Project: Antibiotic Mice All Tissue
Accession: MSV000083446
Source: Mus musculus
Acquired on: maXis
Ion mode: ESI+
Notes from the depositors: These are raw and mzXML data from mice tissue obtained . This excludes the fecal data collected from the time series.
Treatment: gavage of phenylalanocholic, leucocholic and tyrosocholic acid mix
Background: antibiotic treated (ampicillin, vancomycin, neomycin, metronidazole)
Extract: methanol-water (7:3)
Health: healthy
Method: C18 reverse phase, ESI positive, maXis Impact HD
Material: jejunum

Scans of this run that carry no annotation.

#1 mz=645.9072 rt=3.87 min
126.021 0.16; 129.103 0.11; 147.122 0.07; 201.120 0.08; 260.201 1.00; 261.208 0.13; 262.185 0.05; 318.138 0.12; 319.245 0.08; 337.259 0.05; 355.263 0.05; 387.701 0.06; 462.270 0.20; 480.247 0.11; 480.286 0.44; 481.280 0.15; 482.284 0.10; 553.253 0.06

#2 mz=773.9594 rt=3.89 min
126.024 0.03; 260.201 0.05; 337.257 0.03; 355.262 0.02; 450.275 0.01; 462.276 0.18; 463.277 0.06; 464.274 0.02; 480.285 1.00; 481.288 0.28; 482.286 0.10; 483.283 0.01; 498.295 0.24; 499.297 0.06; 500.296 0.03; 516.311 0.08; 517.318 0.02; 518.306 0.01

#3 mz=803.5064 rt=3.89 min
132.108 0.03; 157.100 0.11; 270.179 0.04; 275.184 0.03; 288.206 1.00; 289.206 0.15; 292.133 0.04; 292.205 0.17; 355.275 0.03; 462.280 0.13; 480.282 0.21; 481.292 0.04; 547.262 0.04; 573.333 0.04; 575.366 0.06; 579.263 0.03; 580.299 0.04; 582.333 0.05

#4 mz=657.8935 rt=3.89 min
116.069 0.07; 126.021 0.10; 129.105 0.06; 204.104 0.05; 278.156 0.05; 284.174 1.00; 285.176 0.17; 288.202 0.26; 289.210 0.05; 292.207 0.11; 355.274 0.08; 462.274 0.35; 463.276 0.06; 480.184 0.08; 480.285 0.67; 481.283 0.21; 482.287 0.09; 498.306 0.12

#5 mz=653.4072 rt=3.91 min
126.023 0.07; 257.197 0.03; 275.209 1.00; 276.214 0.16; 277.210 0.04; 319.240 0.02; 337.250 0.05; 355.261 0.06; 356.264 0.02; 395.219 0.02; 462.269 0.23; 463.276 0.05; 464.272 0.03; 480.281 0.39; 481.292 0.17; 482.294 0.02; 498.299 0.06; 499.298 0.02

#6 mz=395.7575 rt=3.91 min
84.082 0.17; 126.022 0.16; 129.103 0.18; 147.116 0.14; 161.135 0.09; 175.119 0.06; 183.150 0.19; 185.136 0.06; 189.127 0.08; 199.177 0.10; 257.195 0.08; 258.183 0.10; 275.209 1.00; 276.213 0.18; 314.141 0.06; 319.242 0.09; 337.259 0.12; 355.271 0.06

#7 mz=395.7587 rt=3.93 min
84.084 0.09; 86.098 0.09; 120.082 0.11; 126.024 0.17; 129.104 0.31; 147.114 0.27; 175.116 0.11; 183.152 0.13; 201.145 0.09; 213.162 0.09; 227.172 0.09; 244.125 0.09; 257.208 0.10; 258.187 0.08; 275.210 1.00; 276.221 0.09; 337.250 0.17; 355.267 0.10

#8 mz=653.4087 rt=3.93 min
126.023 0.14; 227.177 0.09; 257.196 0.06; 274.198 0.05; 275.211 1.00; 276.214 0.11; 277.212 0.05; 337.253 0.12; 355.268 0.07; 356.257 0.04; 462.275 0.16; 463.276 0.04; 464.267 0.05; 480.284 0.49; 481.293 0.18; 482.299 0.05; 498.296 0.07; 499.295 0.08

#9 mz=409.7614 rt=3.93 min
84.083 0.09; 126.026 0.20; 129.098 0.07; 129.110 0.06; 133.106 0.06; 156.078 0.07; 173.123 0.08; 175.120 0.43; 183.144 0.09; 212.132 0.07; 227.150 0.06; 241.167 0.06; 244.134 0.09; 301.135 0.08; 303.216 1.00; 304.220 0.25; 337.258 0.09; 355.272 0.08

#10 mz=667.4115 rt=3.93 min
126.024 0.11; 147.081 0.05; 257.128 0.04; 286.143 0.05; 303.216 1.00; 304.221 0.23; 319.244 0.05; 337.256 0.06; 355.277 0.04; 356.268 0.03; 462.273 0.29; 463.271 0.11; 464.286 0.04; 480.285 0.47; 481.284 0.15; 482.291 0.10; 498.287 0.10; 602.331 0.04

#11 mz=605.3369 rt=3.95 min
120.084 0.10; 147.078 0.17; 147.120 0.05; 148.084 0.06; 173.136 0.05; 187.115 0.05; 187.145 0.24; 188.144 0.05; 215.139 0.21; 217.137 0.07; 243.154 0.06; 244.131 1.00; 245.135 0.13; 309.262 0.05; 337.260 0.10; 391.199 0.11; 392.221 0.05; 462.269 0.06

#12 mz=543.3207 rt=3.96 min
86.099 0.12; 126.023 0.19; 138.056 0.12; 183.117 0.12; 184.067 0.16; 185.059 0.16; 185.166 0.11; 187.145 0.13; 201.098 0.12; 201.123 0.15; 202.084 0.47; 203.093 0.12; 215.142 0.18; 217.117 0.12; 229.159 1.00; 265.156 0.27; 269.150 0.15; 331.197 0.11

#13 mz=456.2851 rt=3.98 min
86.098 0.04; 126.024 0.06; 155.121 0.05; 183.115 0.06; 183.148 0.06; 184.075 0.08; 200.140 0.47; 201.121 0.05; 201.144 0.05; 204.108 0.05; 211.146 0.09; 228.138 0.16; 229.155 1.00; 230.159 0.08; 263.141 0.10; 292.204 0.05; 360.195 0.09; 437.208 0.04

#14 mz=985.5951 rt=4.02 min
116.074 0.08; 214.155 0.07; 229.160 0.08; 242.148 0.09; 243.134 0.07; 284.196 0.07; 327.247 0.08; 355.233 0.47; 356.233 0.12; 434.344 0.07; 452.293 0.10; 462.267 0.10; 470.299 1.00; 471.298 0.21; 472.307 0.15; 480.280 0.42; 481.277 0.12; 498.296 0.10

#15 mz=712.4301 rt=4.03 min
86.098 0.11; 116.076 0.10; 126.021 0.15; 143.121 0.13; 166.088 0.11; 171.111 0.20; 229.155 0.23; 284.125 0.74; 284.199 0.49; 337.253 0.18; 369.217 0.10; 397.213 0.30; 399.264 0.19; 462.271 0.27; 480.280 0.64; 481.282 0.15; 486.258 1.00; 487.260 0.22

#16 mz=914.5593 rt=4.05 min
116.073 0.16; 171.113 0.10; 229.113 0.05; 229.156 0.49; 239.177 0.11; 270.175 0.06; 275.212 0.08; 284.198 1.00; 285.202 0.25; 288.210 0.05; 399.264 0.95; 400.259 0.10; 401.219 0.07; 401.275 0.10; 462.263 0.16; 480.286 0.29; 481.290 0.08; 498.296 0.11

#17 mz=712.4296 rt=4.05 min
116.073 0.13; 126.022 0.19; 171.110 0.11; 199.177 0.12; 208.070 0.10; 229.158 0.18; 256.133 0.12; 284.128 0.70; 284.194 0.12; 337.253 0.11; 369.219 0.21; 389.245 0.09; 397.210 0.36; 462.269 0.18; 480.281 0.40; 486.261 1.00; 487.256 0.23; 510.292 0.09

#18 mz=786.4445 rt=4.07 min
126.022 0.15; 148.005 0.15; 183.150 0.16; 211.145 0.15; 337.251 0.20; 355.263 0.15; 462.272 0.58; 463.272 0.18; 471.258 0.28; 480.280 1.00; 481.284 0.43; 482.275 0.22; 502.261 0.22; 520.266 0.20; 538.284 0.69; 539.289 0.25; 584.350 0.39; 786.451 0.18

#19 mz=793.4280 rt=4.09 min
126.025 0.09; 162.078 0.09; 277.156 0.15; 279.174 0.31; 303.217 0.06; 337.249 0.07; 356.268 0.06; 462.271 0.27; 463.283 0.09; 480.280 1.00; 481.284 0.30; 498.290 0.15; 499.294 0.06; 516.311 0.09; 517.309 0.07; 520.288 0.06; 560.324 0.11; 561.325 0.08

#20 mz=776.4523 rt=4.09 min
126.023 0.05; 337.255 0.03; 355.264 0.03; 450.267 0.01; 462.269 0.23; 463.273 0.08; 464.271 0.02; 480.280 1.00; 481.284 0.31; 482.283 0.11; 483.285 0.02; 496.275 0.01; 498.291 0.23; 499.294 0.07; 500.292 0.03; 514.286 0.01; 516.303 0.08; 517.303 0.03

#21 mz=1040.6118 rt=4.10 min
462.270 0.23; 480.281 1.00; 481.281 0.17; 482.278 0.15; 498.293 0.40; 499.295 0.15; 516.300 0.19; 517.302 0.09; 526.338 0.09; 530.301 0.08; 532.301 0.09; 533.304 0.09; 538.288 0.24; 539.285 0.13; 1031.589 0.40; 1032.596 0.25; 1033.615 0.19; 1034.603 0.09

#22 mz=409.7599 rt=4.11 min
86.099 0.03; 126.023 0.13; 129.104 0.06; 147.116 0.03; 159.122 0.05; 161.130 0.07; 173.134 0.05; 175.121 0.23; 176.123 0.05; 177.127 0.03; 185.100 0.03; 191.122 0.03; 208.065 0.04; 286.189 0.07; 303.216 1.00; 304.222 0.06; 337.256 0.08; 355.262 0.04

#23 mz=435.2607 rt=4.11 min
86.099 0.18; 167.080 0.10; 185.164 1.00; 186.121 0.09; 186.169 0.16; 197.126 0.11; 199.111 0.30; 204.137 0.31; 212.102 0.10; 227.102 0.29; 255.149 0.09; 283.138 0.11; 292.201 0.10; 301.149 0.12; 318.177 0.24; 329.193 0.12; 341.193 0.11; 431.269 0.16

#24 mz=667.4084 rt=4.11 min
126.021 0.05; 175.122 0.02; 177.053 0.03; 208.071 0.02; 303.215 1.00; 304.217 0.15; 337.260 0.03; 338.250 0.03; 355.257 0.03; 462.267 0.20; 463.274 0.05; 480.280 0.53; 481.285 0.10; 482.295 0.04; 496.280 0.03; 498.284 0.07; 499.306 0.02; 622.035 0.02

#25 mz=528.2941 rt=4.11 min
126.021 0.12; 130.052 0.12; 147.076 0.27; 201.128 0.16; 211.146 0.12; 212.099 0.15; 213.123 1.00; 214.130 0.17; 229.160 0.10; 263.160 0.10; 337.247 0.14; 355.270 0.12; 462.249 0.16; 463.272 0.13; 478.269 0.20; 480.289 0.16; 481.288 0.15; 498.292 0.11

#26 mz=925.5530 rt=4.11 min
303.216 0.40; 462.258 0.08; 463.274 0.08; 480.278 1.00; 481.285 0.30; 482.289 0.09; 496.279 0.09; 498.287 0.14; 499.292 0.13; 663.331 0.08; 667.894 0.07; 668.420 0.11; 669.857 0.08; 818.518 0.29; 819.516 0.20; 820.520 0.07; 922.018 0.22; 923.018 0.09

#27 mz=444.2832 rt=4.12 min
86.097 0.18; 126.022 0.36; 129.105 0.19; 175.120 0.15; 213.164 0.11; 226.154 0.29; 229.154 0.11; 244.166 0.47; 319.242 0.13; 337.251 0.15; 338.250 0.10; 354.253 0.20; 355.263 0.20; 356.232 0.09; 372.261 1.00; 373.268 0.23; 374.252 0.39; 375.260 0.10

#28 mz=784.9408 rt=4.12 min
126.022 0.16; 147.078 0.15; 356.264 0.06; 462.274 0.18; 463.276 0.09; 480.280 1.00; 481.285 0.48; 482.282 0.11; 496.272 0.07; 498.298 0.18; 499.293 0.08; 516.302 0.08; 517.305 0.08; 531.343 0.07; 533.347 0.05; 538.284 0.28; 539.284 0.10; 584.351 0.23

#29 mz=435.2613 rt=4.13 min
84.085 0.11; 86.098 0.26; 129.104 0.11; 147.041 0.15; 185.166 1.00; 186.120 0.10; 186.171 0.12; 199.109 0.32; 204.133 0.24; 213.163 0.14; 215.145 0.19; 227.105 0.67; 283.142 0.12; 301.156 0.10; 318.178 0.40; 340.188 0.13; 355.207 0.13; 431.268 0.17

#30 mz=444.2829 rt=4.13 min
84.081 0.06; 126.022 0.27; 129.101 0.06; 147.112 0.07; 175.121 0.06; 187.108 0.06; 208.065 0.07; 209.138 0.07; 226.152 0.08; 227.155 0.06; 244.166 0.39; 319.241 0.08; 337.251 0.13; 354.250 0.11; 355.262 0.16; 372.263 1.00; 373.268 0.19; 374.250 0.21

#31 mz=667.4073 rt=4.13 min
126.025 0.06; 159.118 0.03; 171.116 0.03; 215.143 0.02; 303.216 1.00; 304.217 0.19; 337.253 0.08; 355.261 0.05; 373.238 0.02; 462.273 0.17; 463.274 0.04; 464.271 0.02; 480.283 0.33; 481.279 0.09; 482.285 0.05; 496.272 0.02; 498.292 0.06; 538.295 0.02

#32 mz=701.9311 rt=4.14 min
126.023 0.10; 214.119 0.08; 313.189 0.06; 314.143 0.05; 337.255 0.06; 355.264 0.11; 372.262 1.00; 373.266 0.15; 374.257 0.26; 462.267 0.28; 463.276 0.09; 464.278 0.05; 480.280 0.55; 481.280 0.18; 482.280 0.05; 498.298 0.06; 499.283 0.06; 579.326 0.06

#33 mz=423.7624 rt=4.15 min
84.082 0.04; 86.098 0.05; 110.075 0.10; 129.106 0.05; 136.078 0.04; 147.080 0.03; 166.115 1.00; 169.100 0.04; 175.121 0.19; 187.070 0.04; 199.175 0.04; 201.122 0.05; 204.133 0.03; 209.096 0.06; 215.137 0.06; 254.157 0.04; 272.177 0.06; 389.211 0.04

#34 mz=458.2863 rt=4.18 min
126.024 0.36; 129.103 0.14; 147.116 0.17; 156.078 0.20; 157.134 0.14; 159.117 0.11; 175.119 0.20; 192.126 0.16; 201.125 0.13; 229.158 0.12; 254.159 0.13; 272.172 0.33; 337.256 0.23; 355.263 0.17; 397.257 0.22; 400.267 1.00; 401.272 0.21; 402.281 0.44

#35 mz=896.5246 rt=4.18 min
211.143 0.14; 257.124 0.37; 324.231 0.23; 331.220 0.20; 379.212 0.14; 381.221 0.14; 430.267 0.16; 450.237 0.46; 462.268 0.20; 467.282 0.15; 480.269 0.33; 498.297 0.17; 563.318 0.24; 580.353 0.33; 640.349 0.15; 640.406 0.80; 641.416 0.25; 896.525 1.00

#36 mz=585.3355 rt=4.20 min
129.103 0.16; 169.097 0.06; 171.149 0.08; 185.055 0.07; 202.082 0.09; 213.050 0.07; 230.079 1.00; 230.149 0.23; 231.077 0.09; 242.150 0.11; 298.142 0.11; 300.193 0.34; 315.169 0.10; 343.164 0.25; 344.169 0.06; 400.225 0.06; 428.287 0.10; 529.336 0.14

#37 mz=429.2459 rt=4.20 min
86.098 0.11; 110.074 0.12; 129.103 0.17; 136.076 0.14; 157.101 0.07; 183.147 0.22; 185.091 0.08; 187.109 1.00; 188.111 0.13; 195.115 0.07; 201.124 0.13; 211.144 0.13; 215.140 0.13; 233.130 0.19; 261.124 0.13; 308.199 0.07; 330.177 0.06; 358.179 0.13

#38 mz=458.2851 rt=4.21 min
110.072 0.16; 120.082 0.15; 126.022 0.36; 129.103 0.35; 147.114 0.28; 156.076 0.30; 175.118 0.38; 187.109 0.16; 200.138 0.19; 201.127 0.15; 228.134 0.14; 272.170 0.30; 337.255 0.16; 355.262 0.14; 400.269 1.00; 401.274 0.31; 402.285 0.69; 406.248 0.13

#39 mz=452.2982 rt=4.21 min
110.072 0.24; 120.081 0.22; 126.024 0.28; 129.104 0.72; 136.075 0.17; 147.113 0.24; 156.078 0.21; 159.114 0.14; 161.134 0.15; 201.124 0.19; 215.140 0.21; 229.155 0.36; 242.189 0.19; 275.208 0.17; 337.256 0.25; 355.263 0.21; 388.294 1.00; 389.291 0.17

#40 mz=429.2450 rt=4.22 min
86.098 0.11; 110.073 0.11; 120.083 0.11; 129.102 0.21; 136.078 0.32; 173.130 0.15; 183.151 0.16; 187.108 1.00; 187.143 0.10; 188.110 0.12; 201.124 0.12; 211.145 0.19; 215.143 0.09; 217.135 0.11; 233.129 0.22; 261.123 0.18; 274.140 0.09; 358.180 0.17

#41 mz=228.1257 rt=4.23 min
84.082 0.29; 110.073 1.00; 112.090 0.13; 115.053 0.15; 125.072 0.09; 129.103 0.38; 130.069 0.17; 130.096 0.13; 132.082 0.14; 141.097 0.13; 143.120 0.08; 144.078 0.09; 156.075 0.27; 157.107 0.10; 159.093 0.26; 170.059 0.18; 175.119 0.27; 209.128 0.10

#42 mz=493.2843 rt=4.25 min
126.023 1.00; 145.100 0.19; 147.120 0.18; 155.119 0.39; 159.118 0.23; 175.112 0.17; 197.134 0.20; 208.063 0.37; 229.204 0.22; 251.070 0.31; 265.086 0.88; 266.091 0.19; 307.243 0.24; 317.227 0.19; 335.238 0.70; 353.250 0.36; 460.259 0.26; 493.285 0.67

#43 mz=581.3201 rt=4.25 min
146.166 1.00; 147.170 0.11; 208.061 0.04; 215.140 0.08; 335.236 0.06; 339.269 0.05; 352.161 0.04; 460.258 0.09; 462.271 0.20; 463.265 0.08; 464.286 0.25; 465.286 0.07; 478.265 0.11; 480.278 0.12; 496.273 0.14; 498.291 0.04; 499.290 0.04; 556.260 0.04

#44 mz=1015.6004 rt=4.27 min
337.255 0.06; 462.269 1.00; 463.273 0.34; 464.276 0.18; 465.285 0.06; 478.263 0.03; 480.279 0.81; 481.283 0.22; 482.282 0.08; 496.276 0.07; 497.282 0.03; 498.291 0.80; 499.294 0.24; 500.296 0.05; 516.300 0.39; 517.306 0.14; 518.305 0.03; 1015.595 0.04

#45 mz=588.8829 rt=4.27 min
126.018 0.04; 129.140 0.04; 146.165 1.00; 147.170 0.13; 227.144 0.04; 227.183 0.03; 319.245 0.07; 337.252 0.18; 338.258 0.06; 355.254 0.03; 409.237 0.03; 462.271 0.79; 463.272 0.26; 464.273 0.06; 480.280 0.13; 481.282 0.08; 482.293 0.03; 498.291 0.12

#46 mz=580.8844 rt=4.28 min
146.167 0.25; 208.063 0.04; 209.135 0.06; 211.147 0.04; 244.167 0.17; 248.092 0.05; 284.202 0.13; 324.185 0.04; 337.254 0.20; 338.259 0.15; 380.203 0.05; 462.269 1.00; 463.268 0.14; 464.269 0.05; 464.299 0.05; 480.283 0.15; 481.284 0.08; 498.287 0.05

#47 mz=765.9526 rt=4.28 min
337.251 0.09; 338.256 0.06; 389.224 0.04; 462.270 1.00; 463.273 0.26; 464.284 0.21; 480.281 0.70; 481.282 0.30; 482.287 0.08; 495.303 0.03; 498.291 0.59; 499.293 0.13; 500.292 0.08; 501.299 0.04; 505.287 0.03; 516.304 0.37; 517.307 0.09; 518.307 0.03

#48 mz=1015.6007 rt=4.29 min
337.254 0.14; 338.260 0.04; 389.222 0.04; 462.270 1.00; 463.275 0.31; 464.268 0.10; 477.276 0.06; 480.279 0.79; 481.282 0.26; 482.283 0.08; 487.356 0.04; 488.311 0.04; 498.291 0.63; 499.290 0.11; 500.300 0.07; 504.288 0.12; 516.300 0.25; 517.311 0.10

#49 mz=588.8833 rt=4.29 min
126.025 0.15; 146.167 0.75; 147.083 0.09; 147.173 0.12; 201.128 0.08; 227.142 0.11; 227.173 0.08; 319.244 0.09; 329.722 0.10; 337.254 0.28; 338.249 0.19; 343.173 0.08; 352.172 0.09; 462.270 1.00; 463.274 0.41; 480.282 0.42; 481.287 0.09; 498.286 0.11

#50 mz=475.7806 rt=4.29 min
116.071 0.25; 120.082 0.14; 126.055 0.03; 187.145 1.00; 188.146 0.06; 213.121 0.13; 215.139 0.66; 216.137 0.04; 263.139 0.82; 264.144 0.13; 310.177 0.10; 311.173 0.04; 317.191 0.03; 362.208 0.12; 363.206 0.04; 431.247 0.06; 462.269 0.09; 464.288 0.03

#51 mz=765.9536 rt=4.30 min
159.122 0.05; 244.130 0.05; 319.241 0.05; 337.251 0.12; 389.219 0.06; 462.267 1.00; 463.273 0.38; 464.274 0.12; 480.287 0.65; 481.287 0.18; 496.315 0.05; 498.295 0.65; 499.291 0.16; 500.287 0.07; 504.280 0.06; 507.325 0.06; 507.807 0.09; 516.301 0.22

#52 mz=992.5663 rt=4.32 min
263.140 0.43; 264.144 0.11; 337.251 0.11; 362.203 0.20; 363.220 0.08; 462.267 0.76; 463.274 0.41; 464.273 0.13; 473.289 0.08; 477.270 1.00; 478.278 0.37; 479.264 0.13; 480.280 0.60; 481.283 0.18; 498.287 0.25; 500.292 0.12; 516.304 0.21; 517.314 0.09

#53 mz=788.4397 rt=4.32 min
272.156 0.10; 419.232 0.10; 462.266 1.00; 463.270 0.37; 464.268 0.18; 480.278 0.45; 481.283 0.11; 498.287 0.37; 499.293 0.13; 517.240 0.11; 517.287 0.34; 538.266 0.11; 539.298 0.08; 540.296 0.10; 549.307 0.18; 549.349 0.12; 786.446 0.11; 788.446 0.54

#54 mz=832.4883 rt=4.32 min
337.254 0.13; 338.262 0.08; 355.239 0.06; 462.270 1.00; 463.272 0.24; 464.287 0.07; 480.281 0.51; 481.283 0.23; 482.283 0.11; 498.288 0.34; 499.297 0.14; 516.304 0.12; 517.308 0.07; 573.816 0.05; 632.379 0.58; 633.382 0.31; 634.388 0.09; 829.487 0.05

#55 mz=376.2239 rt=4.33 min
86.083 0.09; 86.104 0.06; 98.061 0.15; 110.075 0.06; 120.079 0.22; 121.088 0.06; 129.104 0.11; 144.089 0.06; 167.088 0.15; 167.124 0.06; 183.152 0.31; 202.124 0.15; 217.127 0.10; 232.096 0.06; 263.140 1.00; 264.137 0.17; 265.148 0.11; 282.127 0.06

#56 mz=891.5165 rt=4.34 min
183.145 0.03; 211.142 0.04; 213.160 0.05; 263.113 0.02; 263.143 0.08; 264.154 0.02; 337.255 0.06; 376.223 1.00; 377.233 0.19; 378.231 0.06; 462.267 0.23; 463.274 0.07; 480.274 0.09; 481.282 0.02; 482.284 0.03; 498.297 0.03; 631.325 0.07; 632.333 0.02

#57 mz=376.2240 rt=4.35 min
84.086 0.07; 98.060 0.11; 120.082 0.51; 126.062 0.07; 128.114 0.07; 129.100 0.10; 157.099 0.09; 166.082 0.11; 170.118 0.07; 183.146 0.10; 195.113 0.12; 209.101 0.11; 211.145 0.24; 217.137 0.07; 248.126 0.09; 263.141 1.00; 264.148 0.20; 279.171 0.07

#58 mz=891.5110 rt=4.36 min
213.161 0.07; 215.139 0.05; 263.139 0.17; 337.253 0.07; 338.251 0.05; 375.209 0.09; 376.222 1.00; 377.229 0.25; 378.241 0.15; 462.269 0.44; 463.267 0.11; 480.281 0.15; 481.287 0.08; 498.284 0.12; 516.307 0.06; 526.303 0.06; 631.325 0.07; 632.329 0.06

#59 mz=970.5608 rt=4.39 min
227.176 0.23; 229.152 0.39; 337.257 0.09; 340.259 0.20; 455.323 0.61; 457.321 0.09; 462.264 1.00; 463.274 0.32; 464.272 0.09; 465.277 0.12; 480.277 0.43; 498.284 0.39; 643.259 0.12; 744.389 0.15; 745.399 0.13; 756.359 0.14; 784.458 0.11; 970.569 0.21

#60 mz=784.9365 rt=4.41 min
337.251 0.22; 413.267 0.07; 462.269 1.00; 463.277 0.34; 464.264 0.20; 480.279 0.57; 481.283 0.29; 482.285 0.09; 498.288 0.46; 499.292 0.21; 500.295 0.07; 516.299 0.31; 517.301 0.14; 538.282 0.68; 539.282 0.26; 539.338 0.06; 540.276 0.12; 541.299 0.08

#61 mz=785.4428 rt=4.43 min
201.124 0.05; 337.261 0.20; 338.257 0.05; 413.263 0.06; 462.268 1.00; 463.266 0.30; 464.266 0.10; 480.231 0.06; 480.279 0.58; 481.274 0.09; 498.288 0.24; 499.298 0.16; 500.294 0.09; 516.303 0.12; 518.309 0.05; 520.252 0.05; 538.281 0.53; 539.287 0.13

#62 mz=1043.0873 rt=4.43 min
462.265 0.44; 463.266 0.16; 480.275 0.43; 481.284 0.37; 498.292 0.88; 499.293 0.25; 516.299 0.77; 517.307 0.19; 518.305 0.15; 527.367 0.15; 533.328 0.28; 538.278 0.25; 539.287 0.12; 1031.420 0.08; 1031.593 1.00; 1032.597 0.75; 1033.604 0.36; 1034.583 0.15

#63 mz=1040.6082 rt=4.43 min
462.267 0.33; 463.267 0.13; 465.251 0.08; 480.277 0.35; 481.278 0.20; 498.287 0.61; 499.287 0.13; 512.335 0.11; 516.300 0.61; 517.301 0.14; 527.373 0.08; 533.322 0.09; 538.272 0.11; 1031.591 1.00; 1032.597 0.61; 1033.519 0.08; 1033.616 0.25; 1036.606 0.16

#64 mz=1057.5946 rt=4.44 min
375.197 0.09; 462.269 1.00; 463.273 0.23; 480.229 0.12; 480.278 0.69; 481.288 0.23; 498.288 0.49; 499.292 0.09; 516.244 0.10; 516.300 0.19; 538.284 0.29; 539.290 0.17; 540.299 0.11; 673.355 0.13; 744.391 0.22; 784.463 0.16; 871.492 0.11; 1057.585 0.40

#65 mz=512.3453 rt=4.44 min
126.023 0.28; 143.119 0.21; 159.117 0.09; 171.114 0.09; 199.148 0.25; 208.063 0.31; 209.132 0.21; 211.147 0.14; 213.163 0.25; 225.165 0.08; 227.143 0.37; 227.180 0.16; 229.154 1.00; 230.158 0.11; 243.174 0.09; 319.241 0.33; 337.252 0.73; 462.267 0.84

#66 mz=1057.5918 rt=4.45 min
229.154 0.12; 274.145 0.11; 337.256 0.15; 462.270 1.00; 463.268 0.19; 480.279 0.72; 481.283 0.11; 498.285 0.48; 499.285 0.20; 500.303 0.10; 516.303 0.26; 517.296 0.11; 538.276 0.28; 539.299 0.15; 673.350 0.13; 674.367 0.10; 744.394 0.13; 1057.594 0.32

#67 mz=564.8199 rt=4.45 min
86.098 0.11; 136.078 0.13; 157.099 0.11; 187.108 1.00; 229.154 0.17; 244.127 0.19; 254.149 0.66; 255.150 0.12; 263.134 0.28; 272.161 0.28; 274.138 0.11; 337.259 0.11; 443.267 0.14; 462.269 0.32; 463.267 0.15; 471.266 0.20; 480.284 0.13; 558.298 0.14

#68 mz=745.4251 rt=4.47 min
185.170 0.10; 211.147 0.10; 217.124 0.11; 229.148 0.15; 242.149 0.12; 247.108 0.11; 257.123 0.14; 263.137 0.25; 319.243 0.12; 337.253 0.43; 353.184 0.36; 370.211 0.22; 460.332 0.09; 462.266 1.00; 463.266 0.38; 464.276 0.13; 480.284 0.24; 618.330 0.21

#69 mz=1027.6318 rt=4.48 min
229.154 0.04; 337.251 0.05; 462.266 1.00; 463.270 0.15; 464.265 0.02; 480.278 0.92; 481.281 0.13; 482.278 0.02; 498.289 0.95; 499.292 0.14; 500.286 0.02; 512.345 0.05; 513.349 0.02; 516.298 0.49; 517.301 0.08; 1013.591 0.03

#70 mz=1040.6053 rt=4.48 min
462.265 0.55; 463.275 0.28; 480.274 0.39; 481.288 0.14; 498.289 0.63; 499.296 0.37; 500.277 0.10; 501.294 0.12; 516.244 0.11; 516.299 0.65; 517.302 0.26; 523.270 0.10; 533.326 0.32; 1031.591 1.00; 1032.588 0.52; 1033.590 0.25; 1035.590 0.13; 1036.602 0.12

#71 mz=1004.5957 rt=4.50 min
229.153 0.11; 263.139 1.00; 264.139 0.10; 462.269 0.33; 463.273 0.10; 480.283 0.19; 481.285 0.07; 488.242 0.08; 489.231 0.08; 489.308 0.82; 490.316 0.17; 498.284 0.19; 516.299 0.11; 518.305 0.07; 618.314 0.09; 618.354 0.07; 619.323 0.07; 972.562 0.06

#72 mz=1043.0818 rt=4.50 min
462.267 0.45; 480.279 0.41; 481.282 0.19; 498.293 0.54; 499.288 0.13; 516.294 0.81; 517.309 0.11; 518.316 0.09; 533.328 0.40; 534.315 0.09; 538.284 0.24; 539.292 0.11; 540.286 0.09; 617.365 0.09; 1031.594 1.00; 1032.594 0.60; 1033.606 0.25; 1034.603 0.32

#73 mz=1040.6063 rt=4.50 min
462.266 0.45; 463.278 0.11; 480.278 0.54; 481.291 0.13; 498.287 0.53; 516.299 0.69; 517.302 0.21; 518.292 0.11; 533.327 0.19; 535.312 0.10; 538.273 0.22; 617.371 0.16; 1031.590 1.00; 1032.595 0.63; 1033.594 0.23; 1035.596 0.16; 1036.584 0.10; 1037.583 0.09

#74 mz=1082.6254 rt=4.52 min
263.133 0.05; 355.237 0.04; 462.268 0.10; 480.288 0.11; 481.281 0.03; 498.287 0.23; 499.294 0.15; 516.301 0.17; 517.297 0.13; 538.275 0.03; 616.368 0.05; 617.365 1.00; 618.367 0.40; 619.362 0.12; 620.352 0.04; 1031.588 0.29; 1032.597 0.22; 1033.596 0.11
